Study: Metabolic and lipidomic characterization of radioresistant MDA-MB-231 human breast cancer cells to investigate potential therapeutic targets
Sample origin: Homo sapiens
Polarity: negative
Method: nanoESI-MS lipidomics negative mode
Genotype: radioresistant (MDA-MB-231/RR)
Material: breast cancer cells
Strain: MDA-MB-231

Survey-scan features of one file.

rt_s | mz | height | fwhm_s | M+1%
62 | 405.9 | 1.4e2 | 1 | -
62 | 537.4 | 9.1e1 | 1 | 55
62 | 565.1 | 8.5e1 | 1 | -
62 | 463.8 | 7.4e1 | 1 | -
62 | 441.1 | 8.0e1 | 1 | -
62 | 481.3 | 9.1e1 | 0 | -
62 | 453.1 | 7.7e1 | 1 | -
62 | 446.0 | 7.6e1 | 0 | -
62 | 445.0 | 7.1e1 | 1 | -
62 | 412.0 | 6.5e1 | 1 | -
62 | 446.6 | 6.3e1 | 1 | -
62 | 478.1 | 6.3e1 | 1 | -
63 | 404.6 | 9.2e1 | 1 | -
63 | 406.6 | 7.6e1 | 1 | 0
63 | 496.3 | 9.3e1 | 1 | -
63 | 477.6 | 6.6e1 | 1 | -
63 | 562.7 | 6.8e1 | 1 | -
63 | 405.6 | 8.3e1 | 0 | 0
63 | 481.3 | 6.3e1 | 1 | -
64 | 465.8 | 1.3e2 | 1 | 0
64 | 403.2 | 1.1e2 | 1 | -
64 | 433.3 | 9.3e1 | 1 | -
64 | 462.7 | 9.0e1 | 1 | -
64 | 464.4 | 6.9e1 | 1 | 0
64 | 404.9 | 1.1e2 | 0 | -
64 | 463.4 | 1.0e2 | 1 | -
64 | 563.3 | 6.3e1 | 1 | -
64 | 405.8 | 1.3e2 | 0 | 0
64 | 404.4 | 1.0e2 | 0 | -
64 | 461.7 | 7.8e1 | 2 | -
64 | 403.7 | 1.5e2 | 1 | -
64 | 468.7 | 6.8e1 | 0 | -
64 | 466.6 | 7.7e1 | 1 | -
64 | 586.4 | 6.7e1 | 1 | -
64 | 470.0 | 1.1e2 | 1 | -
64 | 538.0 | 9.7e1 | 1 | 0
64 | 463.7 | 9.5e1 | 1 | -
64 | 464.7 | 9.4e1 | 1 | -
64 | 450.7 | 6.4e1 | 1 | 0
65 | 551.0 | 8.5e1 | 1 | 0
65 | 465.7 | 6.3e1 | 0 | -
65 | 440.9 | 1.1e2 | 1 | 0
65 | 405.4 | 8.3e1 | 1 | 0
65 | 419.9 | 8.5e1 | 1 | -
65 | 448.0 | 7.1e1 | 0 | -
65 | 446.7 | 7.0e1 | 0 | -
65 | 405.9 | 9.5e1 | 1 | 0
65 | 473.5 | 8.0e1 | 1 | -
65 | 426.3 | 8.4e1 | 1 | -
65 | 415.7 | 7.8e1 | 1 | -
65 | 403.5 | 2.7e2 | 1 | -
65 | 469.1 | 1.2e2 | 1 | 0
65 | 426.7 | 7.6e1 | 1 | -
66 | 566.6 | 1.4e2 | 1 | 0
66 | 463.7 | 1.3e2 | 1 | 47
66 | 402.7 | 8.7e1 | 1 | -
66 | 405.4 | 6.2e1 | 1 | -
66 | 462.7 | 1.0e2 | 0 | -
66 | 444.4 | 7.1e1 | 1 | -
66 | 461.5 | 9.7e1 | 1 | 42
66 | 465.9 | 8.9e1 | 1 | -
66 | 407.5 | 6.8e1 | 0 | -
66 | 564.3 | 6.8e1 | 1 | -
66 | 404.9 | 9.8e1 | 1 | -
66 | 536.2 | 8.7e1 | 1 | -
66 | 479.6 | 8.4e1 | 0 | -
66 | 404.5 | 7.8e1 | 1 | -
66 | 406.0 | 7.2e1 | 0 | 0
66 | 535.5 | 1.5e2 | 1 | 43
66 | 408.7 | 9.3e1 | 0 | 0
66 | 480.3 | 7.7e1 | 0 | -
66 | 464.7 | 6.3e1 | 1 | -
67 | 565.3 | 9.9e1 | 1 | -
67 | 404.1 | 8.1e1 | 1 | -
67 | 436.4 | 7.0e1 | 1 | -
67 | 406.0 | 8.8e1 | 1 | 0
67 | 402.9 | 8.2e1 | 1 | -
67 | 466.8 | 1.3e2 | 1 | -
67 | 404.4 | 1.2e2 | 0 | 43
67 | 438.4 | 1.4e2 | 1 | 41
68 | 472.8 | 7.6e1 | 1 | -
68 | 535.7 | 7.0e1 | 1 | -
68 | 405.5 | 6.9e1 | 1 | -
68 | 406.6 | 6.5e1 | 1 | 0
68 | 444.9 | 7.2e1 | 1 | -
68 | 562.2 | 1.1e2 | 1 | 52
68 | 405.0 | 9.4e1 | 1 | -
68 | 565.5 | 8.2e1 | 1 | -
68 | 404.5 | 7.5e1 | 1 | -
68 | 410.6 | 6.6e1 | 1 | -
68 | 566.6 | 6.6e1 | 1 | -
68 | 461.7 | 1.0e2 | 1 | -
68 | 468.4 | 7.3e1 | 1 | -
68 | 465.6 | 6.8e1 | 1 | -
68 | 539.1 | 6.6e1 | 1 | 0
69 | 436.9 | 9.1e1 | 1 | -
69 | 462.1 | 7.1e1 | 1 | -
69 | 463.3 | 6.4e1 | 1 | -
69 | 446.6 | 6.8e1 | 1 | -
69 | 475.4 | 6.7e1 | 1 | 47
